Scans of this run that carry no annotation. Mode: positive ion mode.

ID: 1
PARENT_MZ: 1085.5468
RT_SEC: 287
peak_mz	I(rel)
840.4609	462
673.3208	276
641.3535	286
640.3514	868
622.3398	233
526.2578	297
509.2601	258
491.2492	672
410.1944	683
395.2191	318
393.1853	221
392.1831	999
323.1635	746
120.0780	308
//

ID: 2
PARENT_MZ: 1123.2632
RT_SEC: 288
peak_mz	I(rel)
1033.5881	101
1032.5853	182
933.5197	66
868.4460	63
867.9457	66
700.3868	72
638.3367	115
603.3236	66
602.3221	367
601.3208	999
455.2548	108
342.1739	89
340.1534	110
260.1547	75
//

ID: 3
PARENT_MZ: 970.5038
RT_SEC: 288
peak_mz	I(rel)
888.4489	300
638.3362	378
584.3134	343
583.3110	999
489.2271	551
455.2546	410
342.1740	340
326.1632	498
296.1898	277
263.1343	564
235.1375	333
227.0975	627
217.1272	296
164.0700	479
//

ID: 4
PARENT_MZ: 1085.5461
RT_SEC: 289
peak_mz	I(rel)
840.4637	471
673.3216	257
641.3547	262
640.3508	748
526.2562	293
509.2601	258
491.2511	677
410.1945	679
395.2201	299
392.1835	999
323.1642	681
219.1292	245
187.1395	233
120.0776	345
//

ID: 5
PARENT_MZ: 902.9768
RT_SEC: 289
peak_mz	I(rel)
841.4274	207
638.3367	136
584.3128	139
583.3102	383
455.2537	145
453.2359	122
342.1737	138
340.1555	200
260.1254	130
259.1231	999
245.1212	139
226.1133	175
217.1283	144
120.0784	143
//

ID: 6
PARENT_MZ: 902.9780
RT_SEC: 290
peak_mz	I(rel)
841.4281	169
638.3362	152
584.3126	122
583.3104	309
455.2546	175
365.2092	134
342.1726	137
340.1540	228
260.1254	118
259.1223	999
245.1202	147
226.1136	182
217.1272	139
120.0781	180
//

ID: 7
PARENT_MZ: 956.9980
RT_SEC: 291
peak_mz	I(rel)
933.5175	314
868.4443	279
638.3358	374
584.3123	345
583.3099	999
475.2108	992
455.2534	351
453.2345	309
342.1724	281
340.1532	629
326.1631	450
245.1227	309
227.0972	692
226.1134	282
//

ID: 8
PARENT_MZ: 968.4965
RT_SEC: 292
peak_mz	I(rel)
583.3099	511
475.2104	854
453.2343	398
342.2307	994
340.1526	999
326.1633	796
263.1335	470
245.1217	521
235.1378	456
227.0980	718
226.1134	523
217.1285	480
211.1386	407
183.1445	435
//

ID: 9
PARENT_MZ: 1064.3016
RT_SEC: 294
peak_mz	I(rel)
1058.5160	280
1057.5114	442
1032.5825	366
692.3442	331
638.3339	384
584.3127	329
583.3100	987
529.2856	452
476.2116	302
475.2109	999
455.2509	314
340.1535	321
326.1640	560
227.0967	677
//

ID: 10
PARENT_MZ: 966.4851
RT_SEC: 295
peak_mz	I(rel)
609.3243	484
583.3102	515
475.2112	827
453.2359	458
340.1549	999
337.2159	451
326.1625	594
263.1325	539
245.1228	477
235.1380	665
227.0968	684
226.1127	477
217.1289	712
136.0726	429
//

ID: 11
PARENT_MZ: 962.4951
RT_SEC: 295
peak_mz	I(rel)
584.3118	354
583.3093	700
475.2115	922
453.2343	471
365.2094	505
340.1532	999
326.1630	492
263.1317	320
249.1201	326
245.1229	420
235.1387	389
227.0980	826
226.1128	478
217.1279	523
//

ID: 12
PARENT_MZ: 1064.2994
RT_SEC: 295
peak_mz	I(rel)
1057.5121	370
1032.5881	385
638.3369	349
584.3139	427
583.3107	994
529.2849	501
475.2133	939
453.2332	321
365.2109	326
342.1751	336
340.1558	440
326.1625	750
299.1277	401
227.0977	999
//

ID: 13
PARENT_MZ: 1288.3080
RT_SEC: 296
peak_mz	I(rel)
1288.3068	271
1058.5197	140
1057.5214	198
583.3094	327
476.2133	299
475.2106	999
365.2093	170
360.1843	205
340.1541	154
326.1638	342
263.1319	188
245.1226	192
227.0974	369
217.1294	179
//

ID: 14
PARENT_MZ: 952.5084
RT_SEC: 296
peak_mz	I(rel)
933.5189	271
638.3358	428
584.3124	285
583.3092	999
475.2105	267
457.2554	519
455.2528	322
453.2330	273
365.2097	290
342.1736	287
340.1534	648
326.1633	452
227.0971	667
226.1133	281
//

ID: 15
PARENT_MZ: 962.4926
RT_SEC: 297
peak_mz	I(rel)
583.3074	498
457.2561	680
453.2349	428
392.1829	476
365.2077	417
340.1532	999
326.1637	559
263.1332	482
245.1217	684
235.1370	432
227.0971	810
226.1129	685
217.1278	538
136.0729	414
//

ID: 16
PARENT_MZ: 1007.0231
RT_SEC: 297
peak_mz	I(rel)
908.4680	264
638.3354	393
584.3125	320
583.3096	932
475.2114	999
463.2448	256
455.2535	326
453.2358	318
340.1532	489
326.1632	488
300.1848	567
249.1208	251
227.0966	691
201.1181	368
//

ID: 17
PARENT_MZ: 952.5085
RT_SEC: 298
peak_mz	I(rel)
933.5181	296
868.4479	283
638.3355	444
584.3134	350
583.3101	999
457.2552	907
455.2532	375
453.2344	324
342.1734	272
340.1533	676
326.1632	507
227.0970	739
226.1118	268
199.1028	270
//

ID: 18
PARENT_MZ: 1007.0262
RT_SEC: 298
peak_mz	I(rel)
638.3344	395
584.3102	365
583.3103	966
475.2101	999
463.2441	293
455.2533	374
453.2346	376
342.1721	275
340.1549	630
326.1628	623
300.1847	571
249.1204	324
227.0966	650
201.1188	415
//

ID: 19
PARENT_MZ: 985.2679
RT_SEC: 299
peak_mz	I(rel)
638.3347	400
583.3097	999
475.2110	879
453.2359	323
340.1541	484
326.1625	672
249.1192	282
245.1228	291
227.0972	769
226.1136	410
217.1287	310
197.1240	283
129.0981	307
120.0778	387
//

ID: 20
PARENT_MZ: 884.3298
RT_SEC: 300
peak_mz	I(rel)
641.3558	363
640.3509	876
526.2568	415
471.2824	374
410.1924	542
395.2192	334
392.1841	999
328.1595	365
323.1637	633
217.1283	365
216.1294	462
187.1398	435
129.0989	728
120.0773	682
//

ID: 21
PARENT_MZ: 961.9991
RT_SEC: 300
peak_mz	I(rel)
638.3345	474
583.3085	999
489.2259	598
455.2520	401
453.2369	331
342.1732	327
340.1529	799
326.1637	584
263.1343	604
245.1222	322
227.0966	830
226.1129	440
217.1289	336
164.0699	441
//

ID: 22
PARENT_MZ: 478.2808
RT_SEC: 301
peak_mz	I(rel)
334.2675	25
319.1913	44
316.2576	44
259.1757	36
207.1151	123
206.1122	999
204.0950	29
146.0932	255
135.0791	37
120.0776	43
//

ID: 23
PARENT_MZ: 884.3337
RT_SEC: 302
peak_mz	I(rel)
641.3526	372
640.3513	966
410.1927	568
395.2187	417
392.1834	999
328.1576	421
323.1646	681
295.1333	431
226.1496	439
217.1293	404
216.1300	567
187.1389	434
129.0994	797
120.0778	857
//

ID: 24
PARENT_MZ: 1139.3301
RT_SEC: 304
peak_mz	I(rel)
904.4598	146
904.1248	140
673.3220	146
641.3539	314
640.3511	999
526.2574	152
509.2574	148
491.2499	321
410.1931	366
395.2172	148
392.1840	562
323.1638	397
216.1286	139
120.0780	170
//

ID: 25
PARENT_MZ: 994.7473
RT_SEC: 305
peak_mz	I(rel)
904.4603	328
904.1256	321
903.7924	247
641.3527	315
640.3522	999
491.2508	304
410.1938	465
395.2186	319
392.1834	808
323.1637	528
216.1297	283
216.0929	386
129.0993	347
120.0780	463
//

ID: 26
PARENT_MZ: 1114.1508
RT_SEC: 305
peak_mz	I(rel)
673.3220	139
641.3544	346
640.3505	999
543.2993	142
526.2565	162
491.2502	299
410.1940	328
395.2197	158
392.1841	580
326.1641	511
323.1641	383
197.1238	249
169.1292	204
120.0786	177
//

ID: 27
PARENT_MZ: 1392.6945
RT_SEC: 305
peak_mz	I(rel)
1392.6877	401
787.4164	69
642.3561	70
641.3533	314
640.3518	999
543.3008	99
526.2586	63
509.2604	73
410.1951	92
327.1653	75
326.1634	406
323.1633	73
197.1236	163
169.1295	159
//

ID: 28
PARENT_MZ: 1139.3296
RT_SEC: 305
peak_mz	I(rel)
904.4581	145
904.1263	173
673.3201	151
641.3541	365
640.3519	999
526.2576	175
491.2504	290
471.2802	149
410.1938	365
395.2213	168
392.1828	553
323.1644	336
129.0989	141
120.0772	177
//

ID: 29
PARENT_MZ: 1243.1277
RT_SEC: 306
peak_mz	I(rel)
841.4651	220
840.4645	588
622.3428	220
517.2526	185
509.2598	300
491.2509	314
410.1934	272
398.1949	256
392.1844	249
323.1646	257
303.1230	478
285.1117	350
219.1289	190
216.0934	999
//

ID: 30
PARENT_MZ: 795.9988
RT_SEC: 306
peak_mz	I(rel)
640.3514	737
410.1959	388
392.1840	479
323.1645	447
296.1526	416
278.1442	409
245.1230	377
226.1494	478
217.1289	536
216.1293	671
187.1397	599
129.0985	999
120.0777	829
86.0946	419
//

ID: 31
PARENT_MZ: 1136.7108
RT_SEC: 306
peak_mz	I(rel)
904.4620	144
904.1270	192
673.3226	164
641.3542	283
640.3509	999
526.2607	163
509.2592	142
491.2496	306
410.1933	344
395.2173	179
392.1850	534
323.1648	378
212.1342	149
120.0783	170
//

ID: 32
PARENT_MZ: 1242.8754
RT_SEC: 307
peak_mz	I(rel)
841.4648	276
840.4630	688
622.3412	250
509.2574	266
491.2498	305
410.1930	307
398.1954	292
392.1830	278
323.1630	241
303.1230	554
285.1125	362
219.1281	213
216.0927	999
201.1192	206
//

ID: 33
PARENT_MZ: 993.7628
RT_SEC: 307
peak_mz	I(rel)
904.4598	361
904.1274	425
641.3526	326
640.3508	999
526.2573	248
491.2498	359
410.1941	442
395.2198	256
392.1835	841
323.1639	506
216.1287	258
216.0926	296
129.0990	304
120.0780	409
//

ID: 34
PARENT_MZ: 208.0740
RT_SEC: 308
peak_mz	I(rel)
208.0739	999
194.0544	24
193.0503	223
192.0437	183
179.0323	36
178.0291	380
166.0217	108
165.9921	37
165.0206	967
152.0124	76
137.0273	31
123.0100	30
//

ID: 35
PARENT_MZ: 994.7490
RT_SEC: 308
peak_mz	I(rel)
904.4610	386
904.1272	361
641.3531	316
640.3516	999
526.2588	290
491.2501	423
410.1947	556
395.2196	286
392.1835	751
323.1641	588
216.1292	297
216.0932	300
129.0991	395
120.0779	384
//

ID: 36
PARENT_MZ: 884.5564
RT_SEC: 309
peak_mz	I(rel)
640.3517	992
471.2802	373
410.1933	568
395.2191	452
392.1838	999
328.1591	357
323.1639	641
295.1323	377
226.1497	403
217.1291	393
216.1285	471
187.1395	496
129.0990	864
120.0782	768
//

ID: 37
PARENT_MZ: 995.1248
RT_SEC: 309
peak_mz	I(rel)
904.4608	370
904.1273	363
903.7925	303
641.3550	349
640.3518	999
526.2562	273
491.2511	305
410.1944	487
395.2198	284
392.1844	905
323.1639	573
216.0923	321
129.0994	330
120.0776	448
//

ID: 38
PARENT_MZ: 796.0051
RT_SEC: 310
peak_mz	I(rel)
640.3505	631
410.1951	490
392.1832	789
323.1639	390
278.1441	455
245.1230	422
226.1499	480
226.1125	371
217.1305	494
216.1287	601
187.1394	474
129.0991	999
120.0786	997
110.0688	401
//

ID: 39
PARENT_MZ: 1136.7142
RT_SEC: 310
peak_mz	I(rel)
904.4621	144
904.1294	178
673.3222	163
641.3542	333
640.3507	999
526.2587	159
509.2596	142
491.2493	299
410.1939	350
395.2186	160
392.1836	534
323.1638	402
129.0983	151
120.0775	206
//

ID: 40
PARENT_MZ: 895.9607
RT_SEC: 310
peak_mz	I(rel)
395.2198	409
392.1862	440
323.1641	503
296.1545	538
226.1124	434
217.1304	432
216.1290	543
216.0939	333
215.1334	467
211.1400	337
197.1236	407
129.0994	999
120.0781	895
110.0696	391
//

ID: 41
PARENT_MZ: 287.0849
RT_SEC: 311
peak_mz	I(rel)
287.0841	209
168.0341	79
167.0300	999
149.0450	12
148.0415	20
147.0404	445
133.0971	12
130.9999	19
123.0411	22
120.0557	11
119.0460	140
113.0571	11
111.0417	29
91.0535	20
//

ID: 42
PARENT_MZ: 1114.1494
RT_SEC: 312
peak_mz	I(rel)
641.3508	357
640.3522	999
526.2592	219
509.2621	213
491.2513	431
410.1957	412
395.2178	220
392.1847	703
326.1637	604
323.1641	495
226.1136	190
197.1243	330
169.1294	246
120.0788	300
//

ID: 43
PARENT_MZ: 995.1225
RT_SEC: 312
peak_mz	I(rel)
904.4608	315
904.1257	357
641.3552	390
640.3518	999
526.2579	263
491.2498	343
410.1947	441
395.2176	283
392.1833	759
323.1640	464
295.1317	260
216.0914	337
129.0984	355
120.0777	456
//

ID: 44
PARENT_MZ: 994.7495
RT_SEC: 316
peak_mz	I(rel)
904.4622	407
904.1257	419
641.3541	357
640.3508	999
526.2604	268
491.2492	348
410.1955	490
395.2203	323
392.1842	846
323.1647	575
226.1499	265
216.1294	292
129.0994	342
120.0778	399
//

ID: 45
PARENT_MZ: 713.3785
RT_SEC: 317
peak_mz	I(rel)
620.3676	169
491.2371	294
471.2150	228
374.2378	435
326.1614	281
265.1497	340
262.1585	205
261.1538	999
245.1227	247
233.1593	557
227.0972	968
199.1042	360
166.0821	391
120.0780	679
//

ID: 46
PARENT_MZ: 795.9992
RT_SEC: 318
peak_mz	I(rel)
640.3516	515
410.1929	303
395.2173	397
392.1834	528
323.1638	505
278.1429	333
226.1504	441
217.1297	482
216.1303	506
187.1391	467
129.0990	999
120.0784	699
110.0689	327
86.0947	323
//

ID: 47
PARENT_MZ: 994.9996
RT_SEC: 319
peak_mz	I(rel)
904.4579	352
904.1281	348
641.3525	295
640.3519	999
526.2576	258
491.2496	303
410.1943	479
395.2183	282
392.1833	716
323.1635	500
295.1334	270
216.1297	272
129.0988	316
120.0776	425
//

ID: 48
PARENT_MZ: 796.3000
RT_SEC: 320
peak_mz	I(rel)
640.3534	538
410.1977	360
395.2183	304
392.1830	590
323.1633	425
296.1558	337
278.1440	341
226.1489	389
217.1296	347
216.1292	458
216.0938	325
187.1385	430
129.0985	999
120.0786	663
//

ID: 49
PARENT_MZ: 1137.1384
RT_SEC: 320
peak_mz	I(rel)
904.4583	133
904.1288	186
903.7956	138
641.3519	281
640.3523	999
526.2589	137
491.2495	226
471.2813	121
410.1945	280
395.2198	123
392.1844	401
323.1642	286
216.1301	150
120.0782	169
//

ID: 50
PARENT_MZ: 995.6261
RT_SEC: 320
peak_mz	I(rel)
904.4595	315
904.1230	415
903.7899	262
641.3555	362
640.3524	999
526.2565	267
491.2506	354
410.1933	452
392.1844	782
323.1639	518
217.1291	285
216.1295	264
129.0993	389
120.0783	480
//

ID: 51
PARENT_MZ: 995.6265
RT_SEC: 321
peak_mz	I(rel)
904.4607	262
904.1287	389
903.7916	250
641.3527	329
640.3524	999
491.2497	325
410.1935	443
395.2216	278
392.1844	708
323.1647	502
216.1292	249
216.0935	275
129.0990	373
120.0778	422
//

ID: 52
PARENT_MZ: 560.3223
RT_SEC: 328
peak_mz	I(rel)
544.3239	40
543.3143	130
542.3094	325
333.1472	31
186.0771	33
185.0729	94
184.1088	27
184.0692	999
124.9979	41
104.1049	270
86.0961	29
//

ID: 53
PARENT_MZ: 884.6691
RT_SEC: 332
peak_mz	I(rel)
640.3521	721
410.1926	505
395.2193	304
392.1836	999
328.1559	351
323.1652	473
296.1544	325
295.1308	306
226.1488	331
217.1289	335
216.1292	461
187.1399	357
129.0996	702
120.0783	659
//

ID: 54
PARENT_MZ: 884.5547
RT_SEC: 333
peak_mz	I(rel)
640.3532	895
410.1940	624
392.1837	999
328.1601	462
323.1653	697
296.1524	504
295.1316	380
226.1490	429
217.1297	436
216.1293	523
187.1400	384
129.0999	975
120.0776	871
110.0683	410
//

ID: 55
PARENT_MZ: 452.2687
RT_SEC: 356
peak_mz	I(rel)
432.3018	248
400.2766	88
312.2542	133
311.2511	999
280.2564	76
219.2107	40
149.1278	79
135.1154	84
121.0994	117
97.1000	50
95.0834	58
//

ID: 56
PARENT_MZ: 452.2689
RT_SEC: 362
peak_mz	I(rel)
450.2278	23
313.2569	22
312.2544	188
311.2521	999
281.2581	52
280.2576	198
237.2142	26
216.0589	25
173.0192	22
155.0076	42
135.1143	36
121.0986	33
98.9821	32
95.0836	28
//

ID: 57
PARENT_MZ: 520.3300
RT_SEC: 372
peak_mz	I(rel)
373.2192	31
359.6709	20
359.1664	18
355.2064	18
337.2671	30
264.2366	17
263.2314	43
245.2202	25
185.0728	107
184.0697	999
135.1135	18
124.9952	38
123.1146	21
86.0951	20
//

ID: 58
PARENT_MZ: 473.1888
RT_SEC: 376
peak_mz	I(rel)
473.1905	68
425.1661	111
424.1672	166
423.1643	688
407.1586	71
406.1610	119
405.1561	999
387.1425	210
369.1354	166
351.1264	47
337.2687	392
306.2706	89
109.0990	61
81.0692	60
//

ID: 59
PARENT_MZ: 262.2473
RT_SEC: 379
peak_mz	I(rel)
262.2486	999
149.0144	51
120.0789	113
107.0722	179
//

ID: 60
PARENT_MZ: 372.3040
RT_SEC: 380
peak_mz	I(rel)
372.3037	937
336.2848	54
324.2786	69
314.2356	52
313.2333	205
308.2912	106
290.2753	57
263.2312	69
211.2018	88
144.0989	189
137.1325	49
95.0863	71
85.0271	999
81.0677	86
//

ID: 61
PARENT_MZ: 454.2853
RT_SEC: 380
peak_mz	I(rel)
452.3405	46
369.1808	48
328.1788	42
316.1797	47
314.2702	176
313.2684	999
283.2825	41
282.2757	80
257.2426	121
239.2335	73
109.0972	72
81.0692	41
//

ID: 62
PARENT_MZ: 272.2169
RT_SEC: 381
peak_mz	I(rel)
183.1711	52
123.1152	47
109.0993	129
97.0981	19
96.0888	19
95.0839	240
93.0696	17
91.0567	40
90.0536	999
85.0992	36
83.0848	17
81.0689	67
71.0845	31
67.0544	21
//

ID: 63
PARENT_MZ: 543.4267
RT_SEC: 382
peak_mz	I(rel)
274.2224	14
273.2199	170
272.2167	999
254.2054	15
184.0697	11
183.1710	108
109.0991	23
95.0845	17
91.0572	26
90.0536	533
//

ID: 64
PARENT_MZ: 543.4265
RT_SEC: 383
peak_mz	I(rel)
328.1742	11
274.2244	16
273.2201	187
272.2172	999
254.2055	13
184.1738	12
184.0695	28
183.1708	108
165.1601	12
109.1006	29
95.0828	23
91.0554	20
90.0537	656
85.0991	11
//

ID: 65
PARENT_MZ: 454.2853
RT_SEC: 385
peak_mz	I(rel)
393.2337	14
315.2746	22
314.2714	210
313.2685	999
283.2783	39
282.2736	132
257.2451	17
239.2331	28
216.0606	17
173.0164	17
155.0057	39
109.0984	14
98.9828	15
95.0842	12
//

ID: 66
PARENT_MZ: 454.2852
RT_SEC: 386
peak_mz	I(rel)
315.2735	24
314.2716	223
313.2682	999
283.2789	45
282.2743	175
257.2432	15
239.2324	22
216.0594	14
173.0184	17
155.0069	40
123.1147	11
109.0990	20
98.9824	27
95.0841	22
//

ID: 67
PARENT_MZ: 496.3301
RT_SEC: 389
peak_mz	I(rel)
496.3317	144
479.3202	18
478.3195	44
475.1982	20
313.2687	53
258.1045	30
225.1390	17
224.1388	58
185.0743	42
184.0696	999
124.9962	56
105.1084	12
104.1056	168
86.0955	52
//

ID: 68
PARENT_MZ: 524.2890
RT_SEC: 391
peak_mz	I(rel)
475.2036	34
353.2885	31
352.2779	107
341.2939	37
340.2879	237
339.2835	999
265.2485	68
184.0697	64
173.0174	87
155.0078	128
135.1111	29
106.0478	37
98.9814	39
88.0395	55
//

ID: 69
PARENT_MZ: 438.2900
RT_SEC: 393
peak_mz	I(rel)
438.2870	68
420.2798	41
403.3197	25
364.2518	70
353.1947	32
335.1858	68
317.1681	27
285.2924	27
284.2903	220
267.2820	238
266.2796	999
155.0068	33
140.0679	40
84.0811	31
//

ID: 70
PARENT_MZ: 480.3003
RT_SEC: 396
peak_mz	I(rel)
341.2893	30
340.2869	262
339.2837	999
309.2930	43
308.2895	175
265.2483	32
216.0592	22
173.0177	24
155.0072	39
135.1141	24
121.0989	22
109.0992	20
98.9829	21
95.0841	25
//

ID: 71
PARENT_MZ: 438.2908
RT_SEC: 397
peak_mz	I(rel)
438.2889	88
420.2798	39
364.2565	68
285.2935	50
284.2900	185
268.2811	12
267.2829	221
266.2794	999
155.0070	69
98.9831	16
84.0805	22
//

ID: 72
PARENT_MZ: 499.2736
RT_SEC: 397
peak_mz	I(rel)
493.2116	87
476.2059	265
475.2042	999
467.2914	207
460.2416	155
459.2395	954
457.1912	78
441.2326	137
437.1836	101
419.1760	80
340.2901	111
339.2846	581
308.9375	97
228.9728	134
//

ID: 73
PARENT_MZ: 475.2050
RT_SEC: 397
peak_mz	I(rel)
475.2065	108
339.2831	999
308.2878	225
265.2455	39
210.9598	30
172.9492	32
155.0073	27
154.9379	26
135.1134	36
121.0997	32
109.1006	37
97.0983	46
95.0848	30
81.0700	26
//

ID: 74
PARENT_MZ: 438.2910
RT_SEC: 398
peak_mz	I(rel)
438.2931	56
420.2813	43
365.2605	16
364.2528	41
285.2915	62
284.2905	192
268.2898	16
267.2826	238
266.2794	999
184.0727	24
155.0072	63
98.9835	27
98.0917	15
84.0809	25
//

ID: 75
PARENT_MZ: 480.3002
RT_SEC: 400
peak_mz	I(rel)
478.7781	524
478.2740	999
340.2854	292
339.2834	931
309.2938	49
308.2913	196
149.1296	34
129.0491	30
121.0997	47
121.0643	70
111.0432	38
109.0993	65
98.9822	44
95.0828	54
//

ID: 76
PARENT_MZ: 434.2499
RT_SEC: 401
peak_mz	I(rel)
434.2480	959
432.2442	278
431.7415	800
431.2370	999
409.2306	180
345.1877	156
295.1000	102
266.2818	102
251.0734	230
233.1888	120
181.0306	99
//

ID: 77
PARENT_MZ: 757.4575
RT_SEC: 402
peak_mz	I(rel)
757.4581	999
757.3254	5
//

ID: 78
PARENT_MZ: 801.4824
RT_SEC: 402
peak_mz	I(rel)
801.4836	999
798.5347	8
685.3716	6
669.4120	8
467.2897	12
234.1933	9
133.0825	8
//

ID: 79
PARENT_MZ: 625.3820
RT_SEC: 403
peak_mz	I(rel)
625.3819	999
623.0213	173
622.0184	739
558.0038	33
541.0011	16
539.9957	99
477.9814	36
475.9862	24
455.9794	15
415.9637	14
413.9696	15
393.9644	17
351.9549	8
331.9468	8
//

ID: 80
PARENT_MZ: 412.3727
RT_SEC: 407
peak_mz	I(rel)
412.3707	462
371.2023	38
353.1945	55
351.1738	78
337.2017	76
313.2875	200
312.2850	999
273.2587	58
272.2533	114
256.2327	94
255.2278	683
123.1137	67
102.0898	132
85.0642	54
//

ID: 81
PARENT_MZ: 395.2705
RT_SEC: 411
peak_mz	I(rel)
395.2721	999
369.1888	61
345.1883	101
329.1901	52
327.1802	225
311.1814	93
//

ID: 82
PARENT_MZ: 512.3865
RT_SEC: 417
peak_mz	I(rel)
512.3868	206
353.1950	26
339.3055	52
338.2991	56
314.2903	47
313.2874	280
312.2850	999
297.0584	20
272.2559	23
256.2326	56
255.2277	378
124.1160	25
123.1152	158
102.0886	89
//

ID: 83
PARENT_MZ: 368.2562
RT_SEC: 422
peak_mz	I(rel)
368.2560	999
339.2092	50
322.2503	72
303.1803	58
265.2699	84
264.2642	490
238.2477	69
//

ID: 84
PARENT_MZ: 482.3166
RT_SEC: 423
peak_mz	I(rel)
480.2885	16
479.3252	15
479.2913	20
343.3124	19
342.3044	283
341.2994	999
311.3087	37
310.3059	175
267.2619	15
216.0580	19
173.0195	33
155.0080	44
121.0988	21
109.0999	20
//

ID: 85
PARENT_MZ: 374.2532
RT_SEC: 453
peak_mz	I(rel)
355.2100	158
338.2054	187
337.2007	999
320.1929	70
319.1911	203
263.2331	124
223.0440	88
197.1163	78
167.0198	169
149.0096	442
130.9998	333
112.0261	172
109.0999	68
95.0843	117
//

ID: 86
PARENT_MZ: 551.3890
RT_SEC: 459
peak_mz	I(rel)
375.2541	121
374.7536	597
374.2532	999
355.2129	121
338.2036	167
337.1996	793
319.1904	144
263.2347	93
243.1392	228
206.1206	412
197.1167	342
167.0202	115
149.0093	256
130.9991	161
//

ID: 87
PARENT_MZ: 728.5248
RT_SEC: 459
peak_mz	I(rel)
393.2258	21
378.2644	149
377.2610	999
376.2513	21
375.7575	19
375.2550	80
374.7550	301
374.2524	579
337.2013	66
319.1910	16
263.2358	16
243.1398	72
206.1206	80
197.1169	65
//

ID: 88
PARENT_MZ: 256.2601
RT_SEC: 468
peak_mz	I(rel)
256.2597	999
144.1395	24
130.1221	37
116.1053	27
102.0896	129
93.0705	19
88.0746	112
83.0831	27
//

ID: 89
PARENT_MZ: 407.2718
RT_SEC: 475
peak_mz	I(rel)
407.2699	999
349.2193	52
348.2527	191
347.2524	555
331.2119	200
313.2021	99
279.2268	60
149.0212	65
//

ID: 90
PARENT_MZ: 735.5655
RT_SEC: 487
peak_mz	I(rel)
381.2835	31
380.2817	236
379.2774	999
377.2703	20
376.7707	82
376.3137	22
376.2693	154
339.2189	11
244.1484	29
//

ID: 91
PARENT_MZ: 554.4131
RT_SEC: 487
peak_mz	I(rel)
551.6229	82
377.2748	111
376.7705	512
376.2701	999
357.2279	330
339.2866	92
339.2149	637
321.2075	69
253.1521	76
244.1470	383
223.0468	111
207.1306	158
149.0117	94
112.0262	97
//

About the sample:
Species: Mus musculus
Instrument: impact
Method: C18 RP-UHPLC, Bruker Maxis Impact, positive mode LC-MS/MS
